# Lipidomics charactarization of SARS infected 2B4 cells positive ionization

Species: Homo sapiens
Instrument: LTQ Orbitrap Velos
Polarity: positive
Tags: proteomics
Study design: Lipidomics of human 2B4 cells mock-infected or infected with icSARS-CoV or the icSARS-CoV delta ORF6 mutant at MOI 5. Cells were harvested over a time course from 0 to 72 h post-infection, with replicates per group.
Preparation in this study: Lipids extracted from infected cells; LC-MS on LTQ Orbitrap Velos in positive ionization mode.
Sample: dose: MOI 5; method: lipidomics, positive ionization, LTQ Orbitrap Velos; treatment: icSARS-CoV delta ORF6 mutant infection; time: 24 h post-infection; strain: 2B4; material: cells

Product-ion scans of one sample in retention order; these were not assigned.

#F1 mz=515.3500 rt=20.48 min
442.267 | 100% / 441.266 | 26% / 498.336 | 14%
497.418 | 9% / 459.350 | 5% / 444.339 | 4%
386.178 | 4%

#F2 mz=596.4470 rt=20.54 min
337.145 | 100% / 414.203 | 29% / 281.072 | 21%
578.334 | 10% / 237.049 | 6% / 338.150 | 5%
140.959 | 4% / 579.264 | 4% / 293.100 | 4%

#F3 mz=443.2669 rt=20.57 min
443.273 | 100% / 387.205 | 66% / 425.282 | 22%
388.179 | 8% / 288.268 | 5% / 369.180 | 5%
386.277 | 4% / 426.228 | 4% / 424.305 | 3%
407.256 | 3% / 397.334 | 2% / 383.262 | 2%
373.199 | 2% / 368.208 | 2%

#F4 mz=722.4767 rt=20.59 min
177.041 | 100% / 705.497 | 70% / 662.474 | 21%
704.432 | 12% / 291.177 | 7% / 364.364 | 5%
687.466 | 5% / 335.209 | 3%

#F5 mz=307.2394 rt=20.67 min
251.046 | 100% / 201.132 | 46% / 145.048 | 14%
195.062 | 12% / 289.206 | 10%

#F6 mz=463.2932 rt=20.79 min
407.214 | 100% / 389.200 | 64% / 445.268 | 56%
407.816 | 4% / 351.133 | 4% / 333.129 | 3%

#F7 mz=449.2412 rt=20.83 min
393.179 | 100% / 449.238 | 56% / 337.118 | 28%
413.299 | 22% / 285.123 | 9% / 300.146 | 8%
270.277 | 7% / 243.076 | 6% / 403.174 | 6%
301.154 | 5% / 367.198 | 4% / 283.143 | 3%
417.216 | 3%

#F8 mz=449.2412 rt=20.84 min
393.160 | 100% / 413.284 | 14% / 403.157 | 14%
431.298 | 13% / 394.120 | 6%

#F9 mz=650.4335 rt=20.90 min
183.997 | 100% / 632.484 | 16% / 633.339 | 11%
615.404 | 5% / 184.978 | 4% / 631.763 | 3%

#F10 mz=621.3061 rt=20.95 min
565.264 | 100% / 566.269 | 19% / 603.393 | 3%

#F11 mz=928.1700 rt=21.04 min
554.154 | 100% / 552.133 | 75% / 553.160 | 28%
911.129 | 22% / 572.157 | 11% / 570.132 | 9%
339.973 | 8% / 342.023 | 4% / 571.226 | 4%

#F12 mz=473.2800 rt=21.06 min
389.198 | 100% / 311.082 | 32% / 417.189 | 27%
455.226 | 27% / 399.172 | 10% / 323.109 | 6%
389.824 | 4% / 163.068 | 3%

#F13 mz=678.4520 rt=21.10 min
177.015 | 100% / 661.489 | 59% / 184.025 | 23%
660.493 | 6% / 618.434 | 6% / 291.250 | 5%
233.115 | 4%

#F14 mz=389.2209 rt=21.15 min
315.168 | 100% / 333.144 | 76% / 129.024 | 71%
371.204 | 53% / 332.241 | 40% / 269.177 | 31%
298.258 | 20% / 270.192 | 18% / 343.186 | 16%
353.194 | 13% / 319.119 | 13% / 370.250 | 9%
299.252 | 8% / 372.160 | 8% / 130.057 | 7%
361.270 | 6% / 314.286 | 5% / 329.146 | 5%
351.202 | 5% / 352.216 | 4% / 271.247 | 4%
316.257 | 4% / 245.128 | 4% / 334.228 | 4%
287.229 | 4% / 277.186 | 4% / 279.136 | 4%
345.234 | 4%

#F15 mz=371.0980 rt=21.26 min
285.007 | 100% / 355.067 | 41% / 91.057 | 13%
315.157 | 11% / 313.177 | 8% / 268.976 | 8%
299.060 | 6% / 266.996 | 6% / 281.048 | 3%

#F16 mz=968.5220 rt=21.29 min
703.372 | 100% / 951.494 | 61% / 857.518 | 37%
950.505 | 23% / 817.482 | 23% / 573.337 | 21%
289.186 | 8% / 419.253 | 8% / 759.389 | 6%
835.496 | 6% / 933.656 | 6% / 853.514 | 4%
708.588 | 4% / 953.157 | 4% / 938.496 | 3%
848.480 | 3% / 858.818 | 3%

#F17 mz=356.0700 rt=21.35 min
286.008 | 100% / 285.008 | 79% / 356.068 | 55%
91.057 | 21% / 268.977 | 7% / 269.977 | 7%
267.997 | 6% / 266.997 | 6% / 180.113 | 5%
92.056 | 5% / 192.113 | 4% / 340.036 | 3%

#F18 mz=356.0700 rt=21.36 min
338.271 | 100% / 300.138 | 87% / 266.958 | 83%
180.078 | 61% / 267.978 | 55% / 337.276 | 53%
192.061 | 34% / 320.263 | 26% / 339.172 | 24%
299.140 | 12% / 285.013 | 9% / 177.132 | 7%
193.066 | 7% / 328.220 | 6% / 340.029 | 6%
285.979 | 6% / 164.083 | 5% / 327.173 | 5%
302.214 | 5% / 341.184 | 4% / 321.333 | 4%
269.083 | 4% / 283.118 | 3%

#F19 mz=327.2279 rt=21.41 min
309.221 | 100% / 271.122 | 71% / 299.335 | 30%
250.979 | 27% / 215.107 | 22% / 298.331 | 18%
281.176 | 15% / 285.155 | 15% / 308.265 | 13%
310.211 | 13% / 135.009 | 12% / 245.137 | 10%
267.213 | 9% / 253.189 | 9% / 291.259 | 7%
227.149 | 6% / 257.190 | 6% / 229.124 | 5%
283.237 | 5% / 197.127 | 5% / 177.119 | 4%
133.045 | 4% / 211.122 | 4% / 175.096 | 4%
241.204 | 4% / 187.092 | 4% / 243.227 | 4%
201.149 | 3%

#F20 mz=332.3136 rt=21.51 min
122.043 | 100% / 284.279 | 86% / 314.267 | 80%
315.316 | 25% / 270.278 | 13% / 276.250 | 12%
296.184 | 7% / 297.222 | 7% / 271.321 | 6%
275.118 | 4% / 304.271 | 3% / 86.070 | 3%

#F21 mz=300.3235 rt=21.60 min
244.163 | 100% / 282.249 | 95% / 272.273 | 8%
177.114 | 7% / 283.180 | 5% / 192.141 | 4%
244.763 | 4%

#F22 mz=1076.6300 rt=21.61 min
835.469 | 100% / 834.509 | 53% / 1059.592 | 18%
550.454 | 18% / 551.344 | 14% / 833.607 | 13%
549.354 | 11% / 265.127 | 9% / 266.148 | 5%
1058.387 | 3%

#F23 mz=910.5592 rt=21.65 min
283.017 | 100% / 650.520 | 24% / 184.072 | 19%
284.022 | 8% / 308.707 | 8% / 811.829 | 8%
459.257 | 8% / 749.650 | 7% / 535.505 | 7%
519.898 | 7% / 133.059 | 7% / 421.114 | 7%
531.680 | 7% / 407.767 | 6% / 602.552 | 6%
347.352 | 5%

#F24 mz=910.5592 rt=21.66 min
781.372 | 100% / 650.545 | 78% / 837.431 | 71%
725.380 | 53% / 875.577 | 29% / 819.525 | 27%
763.356 | 26% / 509.223 | 21% / 649.539 | 18%
892.573 | 12% / 282.916 | 10% / 893.589 | 8%
628.539 | 7% / 707.411 | 5% / 321.110 | 5%
880.445 | 4% / 284.021 | 4% / 874.676 | 3%
668.695 | 3% / 599.572 | 3%

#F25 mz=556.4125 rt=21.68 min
297.118 | 100% / 270.233 | 79% / 374.200 | 16%
539.377 | 14% / 415.256 | 13% / 538.328 | 13%
196.976 | 5% / 241.055 | 4% / 500.361 | 4%
304.208 | 3% / 169.011 | 3%

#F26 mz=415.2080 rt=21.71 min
119.049 | 100% / 295.075 | 29% / 397.265 | 7%
277.054 | 7% / 126.986 | 7% / 270.256 | 5%
133.013 | 5% / 279.091 | 4% / 359.167 | 3%
247.071 | 3%

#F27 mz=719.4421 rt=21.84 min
544.289 | 100% / 600.366 | 21% / 534.179 | 20%
488.220 | 19% / 516.217 | 12% / 656.391 | 10%
590.162 | 6% / 478.113 | 5% / 719.440 | 4%

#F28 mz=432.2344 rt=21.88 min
415.206 | 100% / 273.198 | 99% / 414.280 | 72%
361.265 | 59% / 147.027 | 50% / 376.238 | 36%
171.170 | 31% / 385.362 | 30% / 320.975 | 29%
172.115 | 25% / 362.256 | 22% / 279.168 | 22%
322.884 | 21% / 386.382 | 19% / 315.277 | 18%
349.346 | 15% / 369.303 | 15% / 413.378 | 12%
316.276 | 11% / 344.124 | 10% / 330.375 | 9%
289.212 | 8% / 397.333 | 8% / 329.314 | 8%
317.239 | 8% / 321.920 | 7% / 375.243 | 7%
270.233 | 7%

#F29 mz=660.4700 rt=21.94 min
184.072 | 100% / 251.126 | 22% / 252.129 | 22%
308.191 | 21% / 307.188 | 15% / 309.194 | 11%
351.203 | 11% / 352.206 | 9% / 253.132 | 8%
400.182 | 7% / 418.191 | 5% / 513.309 | 5%
401.187 | 5% / 457.245 | 5% / 419.189 | 4%
233.150 | 4% / 135.079 | 4% / 95.085 | 3%
159.079 | 3%

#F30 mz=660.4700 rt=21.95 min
531.312 | 100% / 530.355 | 44% / 587.379 | 33%
643.393 | 21% / 537.269 | 18% / 642.518 | 18%
630.479 | 17% / 586.545 | 15% / 184.003 | 15%
475.253 | 12% / 625.341 | 11% / 529.681 | 10%
513.375 | 8% / 614.437 | 6% / 474.292 | 6%
569.367 | 6% / 631.509 | 5% / 519.469 | 5%
651.703 | 4% / 641.751 | 4% / 512.409 | 4%
392.322 | 3% / 431.112 | 3% / 644.221 | 3%
